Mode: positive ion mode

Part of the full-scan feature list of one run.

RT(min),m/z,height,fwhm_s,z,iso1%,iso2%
15.01,532.484,4.2e1,23,-,-,-
15.01,537.518,3.2e1,12,-,-,-
15.01,492.461,2.9e1,6,-,-,-
15.01,549.510,2.8e1,3,-,-,-
15.01,586.540,2.5e1,3,-,-,-
15.01,563.542,2.4e1,4,-,-,-
15.01,530.474,2.4e1,7,-,-,-
15.01,687.653,1.4e1,3,-,-,-
15.02,534.499,6.1e1,8,-,-,-
15.02,270.094,2.4e1,5,-,-,-
15.02,541.557,1.9e1,5,-,-,-
15.02,570.496,1.8e1,3,-,-,-
15.02,428.420,1.2e1,8,-,-,-
15.02,365.113,1.0e1,5,-,-,-
15.03,578.561,5.3e1,16,-,-,-
15.03,618.586,4.9e1,4,-,-,-
15.03,636.632,4.3e1,5,-,-,-
15.03,539.196,3.7e1,8,-,-,-
15.03,565.548,3.0e1,6,-,-,-
15.03,652.675,2.2e1,4,-,-,-
15.03,311.257,2.1e1,6,-,-,-
15.03,547.491,1.8e1,5,-,-,-
15.03,499.502,1.6e1,7,-,-,-
15.04,482.474,4.8e1,8,-,-,-
15.04,521.496,2.6e1,5,-,-,-
15.04,607.594,2.6e1,3,-,-,-
15.04,496.485,6.0e1,10,-,-,-
15.04,562.530,5.4e1,4,-,-,-
15.04,494.465,5.2e1,4,-,-,-
15.04,526.526,4.7e1,5,-,-,-
15.04,565.557,2.8e1,11,-,-,-
15.04,561.518,2.7e1,7,-,-,-
15.04,137.968,2.3e1,14,-,-,-
15.04,672.640,2.2e1,5,-,-,-
15.04,570.598,1.8e1,4,-,-,-
15.04,493.460,1.3e1,6,-,-,-
15.05,661.655,2.1e1,3,-,-,-
15.05,286.902,2.0e1,6,-,-,-
15.05,481.455,1.8e1,4,-,-,-
15.05,224.985,1.4e1,7,-,-,-
15.05,717.692,1.1e1,4,-,-,-
15.06,594.588,5.5e1,9,-,-,-
15.06,544.492,3.2e1,6,-,-,-
15.06,284.914,3.1e1,6,-,-,-
15.06,528.545,2.4e1,6,-,-,-
15.06,656.599,2.0e1,4,-,-,-
15.06,479.433,1.7e1,4,-,-,-
15.06,476.419,1.4e1,3,-,-,-
15.07,518.471,4.2e1,4,-,-,-
15.07,527.230,3.0e1,3,-,-,-
15.07,113.520,1.9e1,8,-,-,-
15.07,101.967,1.7e1,4,-,-,-
15.08,534.494,6.3e1,7,-,-,-
15.08,546.505,5.2e1,7,-,-,-
15.08,165.989,3.7e1,11,-,-,-
15.08,647.630,2.8e1,15,-,-,-
15.08,614.565,2.8e1,5,-,-,-
15.08,658.633,2.3e1,3,-,-,-
15.08,645.615,2.1e1,7,-,-,-
15.08,714.691,1.6e1,3,-,-,-
15.08,559.501,1.4e1,6,-,-,-
15.08,487.363,1.4e1,3,-,-,-
15.08,705.704,1.1e1,4,-,-,-
15.08,455.447,1.0e1,4,-,-,-
15.09,465.256,5.8e1,11,-,-,-
15.09,145.958,5.7e1,7,-,-,-
15.09,494.474,5.6e1,12,-,-,-
15.09,568.572,4.6e1,4,-,-,-
15.09,537.528,3.7e1,4,-,-,-
15.09,492.450,3.5e1,3,-,-,-
15.09,600.551,3.4e1,3,-,-,-
15.09,616.574,3.2e1,3,-,-,-
15.09,676.668,2.8e1,7,-,-,-
15.09,617.582,2.4e1,4,-,-,-
15.09,688.670,2.0e1,3,-,-,-
15.09,606.595,5.9e1,4,-,-,-
15.09,443.326,1.4e1,3,-,-,-
15.10,548.518,7.0e1,18,-,-,-
15.10,144.984,5.1e1,4,-,-,-
15.10,618.594,4.9e1,4,-,-,-
15.10,674.654,3.6e1,10,-,-,-
15.10,577.544,3.3e1,5,-,-,-
15.10,678.676,3.2e1,12,-,-,-
15.10,542.560,2.2e1,6,-,-,-
15.10,575.525,2.1e1,9,-,-,-
15.10,499.505,1.8e1,3,-,-,-
15.10,570.496,1.8e1,5,-,-,-
15.11,566.557,6.5e1,6,-,-,-
15.11,482.466,4.7e1,4,-,-,-
15.11,480.453,4.1e1,12,-,-,-
15.11,624.633,3.9e1,3,-,-,-
15.11,609.616,3.2e1,12,-,-,-
15.11,658.614,2.8e1,7,-,-,-
15.11,686.650,1.9e1,3,-,-,-
15.12,510.498,7.0e1,12,-,-,-
15.12,604.576,4.7e1,11,-,-,-
15.12,582.596,3.9e1,3,-,-,-
15.12,662.659,3.8e1,8,-,-,-
15.12,644.604,3.4e1,7,-,-,-
15.12,509.487,3.2e1,7,-,-,-
15.12,649.643,2.8e1,11,-,-,-
15.12,156.992,2.3e1,10,-,-,-
15.12,469.454,1.6e1,6,-,-,-
15.12,505.448,1.5e1,5,-,-,-
15.12,472.479,1.3e1,3,-,-,-
15.13,578.567,6.5e1,4,-,-,-
15.13,552.549,6.4e1,16,-,-,-
15.13,650.652,3.5e1,3,-,-,-
15.13,619.605,3.0e1,9,-,-,-
15.13,313.900,2.3e1,3,-,-,-
15.13,137.965,2.1e1,17,-,-,-
15.13,545.488,1.6e1,9,-,-,-
15.14,506.242,3.8e1,5,-,-,-
15.14,530.464,2.5e1,4,-,-,-
15.14,666.673,2.0e1,7,-,-,-
15.14,485.490,1.7e1,3,-,-,-
15.14,111.276,1.3e1,7,-,-,-
15.14,694.665,1.3e1,4,-,-,-
15.14,578.205,1.0e1,8,-,-,-
15.15,115.966,6.2e1,15,-,-,-
15.15,621.613,3.0e1,11,-,-,-
15.15,706.710,1.8e1,5,-,-,-
15.15,178.990,1.7e1,4,-,-,-
15.15,124.965,1.6e1,15,-,-,-
15.15,153.955,1.0e1,6,-,-,-
15.15,546.499,5.3e1,3,-,-,-
15.15,523.514,3.5e1,8,-,-,-
15.15,563.530,3.3e1,12,-,-,-
15.15,554.433,3.0e1,6,-,-,-
15.15,519.478,2.9e1,3,-,-,-
15.15,692.688,2.6e1,5,-,-,-
15.15,527.228,2.6e1,5,-,-,-
15.15,584.511,2.5e1,5,-,-,-
15.15,530.470,2.2e1,4,-,-,-
15.16,515.358,4.0e1,7,-,-,-
15.16,637.642,3.4e1,8,-,-,-
15.16,284.917,3.3e1,8,-,-,-
15.16,597.621,2.4e1,4,-,-,-
15.16,704.702,2.0e1,5,-,-,-
15.16,651.664,1.6e1,5,-,-,-
15.17,632.616,5.3e1,9,-,-,-
15.17,518.469,4.5e1,8,-,-,-
15.17,482.474,4.4e1,4,-,-,-
15.17,454.438,3.1e1,11,-,-,-
15.17,605.581,2.8e1,4,-,-,-
15.17,525.516,2.7e1,4,-,-,-
15.17,513.521,2.4e1,10,-,-,-
15.17,490.444,2.3e1,4,-,-,-
15.17,700.666,2.2e1,3,-,-,-
15.19,145.955,6.8e1,9,-,-,-
15.19,618.585,4.8e1,7,-,-,-
15.19,660.640,4.7e1,21,-,-,-
15.19,638.637,4.4e1,5,-,-,-
15.19,101.009,4.0e1,22,-,-,-
15.19,492.459,3.6e1,7,-,-,-
15.19,575.534,3.3e1,6,-,-,-
15.19,541.545,2.8e1,4,-,-,-
15.19,555.558,2.6e1,10,-,-,-
15.19,100.955,2.1e1,5,-,-,-
15.19,686.662,2.0e1,4,-,-,-
15.19,663.660,1.8e1,5,-,-,-
15.19,528.248,1.2e1,5,-,-,-
15.20,498.497,4.8e1,26,-,-,-
15.20,588.538,4.6e1,2,-,-,-
15.20,565.548,3.9e1,9,-,-,-
15.20,117.961,3.0e1,23,-,-,-
15.20,684.642,1.9e1,6,-,-,-
15.20,507.266,5.7e1,12,-,-,-
15.20,568.567,5.1e1,3,-,-,-
15.20,636.644,4.6e1,3,-,-,-
15.20,602.561,4.2e1,7,-,-,-
15.20,579.558,3.3e1,4,-,-,-
15.21,520.490,6.6e1,8,-,-,-
15.21,512.506,5.9e1,5,-,-,-
15.21,648.648,4.4e1,12,-,-,-
15.21,539.533,3.7e1,6,-,-,-
15.21,535.510,3.4e1,4,-,-,-
15.21,561.514,3.3e1,8,-,-,-
15.21,690.680,2.5e1,6,-,-,-
15.21,670.618,2.0e1,10,-,-,-
15.21,643.587,1.9e1,3,-,-,-
15.21,113.515,1.6e1,14,-,-,-
15.22,526.528,5.8e1,7,-,-,-
15.22,668.602,2.1e1,5,-,-,-
15.22,673.646,1.9e1,3,-,-,-
15.22,469.453,1.8e1,6,-,-,-
15.22,682.629,1.6e1,3,-,-,-
15.23,142.992,5.4e1,19,-,-,-
15.23,101.508,4.5e1,25,-,-,-
15.23,556.575,2.7e1,7,-,-,-
15.23,651.651,2.4e1,5,-,-,-
15.23,521.482,2.3e1,5,-,-,-
15.23,559.504,1.6e1,7,-,-,-
15.23,545.481,1.6e1,2,-,-,-
15.23,481.455,1.5e1,5,-,-,-
15.24,644.605,3.6e1,10,-,-,-
15.24,729.700,1.1e1,5,-,-,-
15.25,144.981,6.6e1,6,-,-,-
15.25,577.546,3.8e1,6,-,-,-
15.25,101.964,1.7e1,9,-,-,-
15.25,750.678,1.0e1,4,-,-,-
15.26,518.463,4.4e1,4,-,-,-
15.26,165.992,4.4e1,16,-,-,-
15.26,614.557,3.5e1,4,-,-,-
15.26,544.485,3.5e1,5,-,-,-
15.26,530.471,3.0e1,14,-,-,-
15.26,497.492,2.9e1,8,-,-,-
15.26,527.534,2.8e1,3,-,-,-
15.26,542.564,2.4e1,3,-,-,-
15.26,102.509,1.8e1,4,-,-,-
15.26,472.343,1.7e1,5,-,-,-
15.26,226.954,1.4e1,3,-,-,-
15.26,648.631,5.4e1,6,-,-,-
15.26,624.649,4.5e1,6,-,-,-
15.26,110.018,3.8e1,25,-,-,-
15.26,664.663,3.6e1,12,-,-,-
15.26,468.459,3.6e1,8,-,-,-
15.26,527.233,3.5e1,5,-,-,-
15.26,146.981,3.5e1,13,-,-,-
15.26,114.015,3.3e1,22,-,-,-
15.26,611.641,3.3e1,4,-,-,-
15.26,702.671,2.5e1,6,-,-,-
15.27,616.579,4.8e1,11,-,-,-
15.27,442.440,1.4e1,3,-,-,-
15.28,115.965,6.1e1,6,-,-,-
15.28,243.886,5.5e1,22,-,-,-
15.28,447.246,4.2e1,4,-,-,-
15.28,470.472,3.4e1,13,-,-,-
15.28,535.501,3.0e1,5,-,-,-
15.28,478.433,2.7e1,5,-,-,-
15.28,528.532,2.7e1,4,-,-,-
15.28,696.668,1.6e1,3,-,-,-
15.28,185.987,1.6e1,5,-,-,-
15.28,599.511,1.5e1,7,-,-,-
15.29,608.601,6.1e1,2,-,-,-
15.29,471.324,4.9e1,13,-,-,-
15.29,138.980,3.3e1,6,-,-,-
15.29,507.468,2.5e1,5,-,-,-
15.29,573.512,2.5e1,6,-,-,-
15.29,486.491,1.9e1,4,-,-,-
15.29,113.961,1.8e1,3,-,-,-
15.30,618.586,5.8e1,6,-,-,-
15.30,674.663,3.9e1,7,-,-,-
15.30,638.662,3.8e1,7,-,-,-
15.30,570.585,3.1e1,3,-,-,-
15.30,100.958,2.8e1,9,-,-,-
15.30,495.469,2.5e1,11,-,-,-
15.30,516.447,1.9e1,5,-,-,-
15.30,519.475,1.9e1,4,-,-,-
15.30,726.686,1.7e1,4,-,-,-
15.30,603.408,1.3e1,4,-,-,-
15.30,715.196,1.0e1,5,-,-,-
15.31,592.572,6.7e1,10,-,-,-
15.31,560.516,6.7e1,24,-,-,-
15.31,482.468,6.6e1,9,-,-,-
15.31,427.297,5.1e1,4,-,-,-
15.31,650.647,4.9e1,9,-,-,-
15.31,597.608,2.8e1,8,-,-,-
15.31,539.183,2.4e1,5,-,-,-
15.31,124.967,1.4e1,5,-,-,-
15.31,691.689,1.4e1,4,-,-,-
15.31,582.589,5.8e1,11,-,-,-
15.31,579.558,4.3e1,5,-,-,-
15.31,506.257,3.8e1,8,-,-,-
15.31,313.278,2.4e1,4,-,-,-
15.31,481.450,1.7e1,4,-,-,-
15.31,109.519,1.1e1,3,-,-,-
15.32,507.264,5.6e1,2,-,-,-
15.32,539.541,5.1e1,7,-,-,-
15.32,633.613,3.8e1,5,-,-,-
15.32,658.615,3.1e1,5,-,-,-
15.32,500.517,1.8e1,7,-,-,-
15.32,224.988,1.6e1,8,-,-,-
15.33,608.611,6.9e1,5,-,-,-
15.33,186.981,6.4e1,9,-,-,-
15.33,568.571,6.2e1,6,-,-,-
15.33,634.615,5.7e1,7,-,-,-
15.33,602.561,5.2e1,5,-,-,-
15.33,138.977,4.6e1,32,-,-,-
15.33,453.780,2.9e1,19,-,-,-
15.33,661.651,2.9e1,5,-,-,-
15.33,245.880,2.7e1,4,-,-,-
15.33,657.604,1.7e1,4,-,-,-
15.34,604.583,6.7e1,9,1,54,-
15.34,145.958,6.3e1,13,-,-,-
15.34,553.552,4.4e1,11,-,-,-
15.34,484.491,4.2e1,3,-,-,-
15.34,563.525,4.0e1,8,-,-,-
15.34,635.629,3.1e1,10,-,-,-
15.34,611.609,2.9e1,4,-,-,-
15.34,521.492,2.8e1,8,-,-,-
15.34,158.976,2.5e1,4,-,-,-
15.34,103.957,2.5e1,22,-,-,-
15.34,584.603,2.5e1,4,-,-,-
15.34,631.595,2.4e1,3,-,-,-
15.34,183.962,2.3e1,8,-,-,-
15.34,442.438,1.8e1,3,-,-,-
15.34,458.473,1.8e1,4,-,-,-
15.34,464.429,1.5e1,4,-,-,-
15.35,447.253,4.1e1,6,-,-,-
15.35,575.526,3.6e1,7,-,-,-
15.35,527.527,3.1e1,7,-,-,-
15.35,284.915,2.6e1,4,-,-,-
15.35,684.639,2.2e1,11,-,-,-
15.35,440.426,1.5e1,3,-,-,-
15.35,705.705,1.4e1,8,-,-,-
15.36,541.549,3.9e1,7,-,-,-
15.37,636.637,6.5e1,10,-,-,-
15.37,223.985,6.5e1,3,-,-,-
15.37,579.568,6.0e1,18,-,-,-
15.37,506.466,5.4e1,7,-,-,-
15.37,482.476,4.8e1,6,-,-,-
15.37,600.549,4.0e1,5,-,-,-
15.37,635.619,3.4e1,7,-,-,-
15.37,561.522,3.2e1,7,-,-,-
15.37,647.627,2.5e1,3,-,-,-
15.37,649.638,2.5e1,3,-,-,-
15.37,682.654,2.1e1,5,-,-,-
15.37,696.627,1.9e1,4,-,-,-
15.37,653.677,1.7e1,5,-,-,-
15.37,525.517,4.3e1,12,-,-,-
15.37,518.471,4.2e1,5,-,-,-
15.37,443.336,1.4e1,8,-,-,-
15.37,531.374,1.2e1,4,-,-,-
15.37,244.891,1.2e1,3,-,-,-
15.38,512.512,5.6e1,5,-,-,-
15.38,626.562,2.3e1,4,-,-,-
15.38,481.462,2.0e1,10,-,-,-
15.38,483.472,1.9e1,2,-,-,-
15.38,718.700,1.9e1,7,-,-,-
15.38,505.457,1.5e1,3,-,-,-
15.39,546.503,6.6e1,13,1,55,-
15.39,532.481,6.0e1,12,-,-,-
15.39,494.463,5.6e1,4,-,-,-
15.39,535.494,4.1e1,5,-,-,-
15.39,670.627,3.7e1,12,-,-,-
15.39,692.713,2.4e1,5,-,-,-
15.39,156.988,2.2e1,10,-,-,-
15.39,728.689,1.9e1,3,-,-,-
15.39,436.375,1.5e1,7,-,-,-
15.40,632.608,6.9e1,10,-,-,-
15.40,676.658,5.3e1,4,-,-,-
15.40,688.676,3.5e1,3,-,-,-
15.40,533.485,3.4e1,6,-,-,-
15.40,469.448,1.8e1,3,-,-,-
15.40,284.911,1.8e1,4,-,-,-
15.41,539.194,2.3e1,4,-,-,-
15.41,744.733,1.8e1,6,-,-,-
15.41,452.421,1.6e1,8,-,-,-
15.41,105.953,1.2e1,5,-,-,-
15.41,440.415,1.1e1,3,-,-,-
15.42,596.609,6.7e1,4,-,-,-
15.42,558.503,4.2e1,5,-,-,-
15.42,115.965,4.1e1,21,-,-,-
15.42,603.556,3.6e1,7,-,-,-
15.42,447.248,3.3e1,17,-,-,-
15.42,492.447,2.9e1,3,1,52,-
15.42,454.442,2.6e1,17,-,-,-
15.42,573.524,2.6e1,6,-,-,-
15.42,703.699,2.0e1,5,-,-,-
15.42,608.603,7.0e1,4,-,-,-
15.42,480.456,4.4e1,19,-,-,-
15.42,504.455,3.2e1,24,-,-,-
15.42,547.494,2.5e1,3,-,-,-
15.42,732.715,2.3e1,5,-,-,-
15.42,454.433,1.8e1,7,-,-,-
15.42,113.965,1.6e1,7,-,-,-
15.42,473.228,1.2e1,3,-,-,-
15.42,136.020,1.1e1,3,-,-,-
15.43,541.548,4.5e1,10,-,-,-
15.43,509.480,3.4e1,8,-,-,-
15.43,687.639,2.0e1,6,-,-,-
15.43,531.466,1.9e1,5,-,-,-
15.43,178.990,1.1e1,5,-,-,-
15.43,113.514,1.1e1,5,-,-,-
15.44,624.642,6.2e1,5,-,-,-
15.44,165.989,3.3e1,6,-,-,-
15.44,597.614,2.9e1,2,-,-,-
15.44,514.534,2.7e1,5,-,-,-
15.44,714.665,2.0e1,4,-,-,-
15.44,438.399,1.4e1,4,-,-,-
15.45,610.623,6.8e1,7,-,-,-
15.45,551.535,5.9e1,11,-,-,-
15.45,553.544,5.5e1,5,-,-,-
15.45,383.280,5.3e1,12,-,-,-
15.45,688.659,3.8e1,4,-,-,-
15.45,603.565,3.6e1,4,-,-,-
15.45,649.644,3.4e1,3,-,-,-
15.46,484.481,4.5e1,9,-,-,-
15.46,633.606,4.4e1,11,-,-,-
15.46,621.614,4.4e1,12,-,-,-
15.46,623.632,4.0e1,7,-,-,-
15.46,101.009,3.6e1,19,-,-,-
15.46,611.638,2.8e1,6,-,-,-
15.46,100.963,2.7e1,5,-,-,-
15.46,103.954,1.6e1,5,-,-,-
15.46,710.678,1.4e1,6,-,-,-
15.46,137.966,1.4e1,4,-,-,-
15.47,586.529,5.6e1,15,1,51,-
15.47,482.463,5.5e1,5,-,-,-
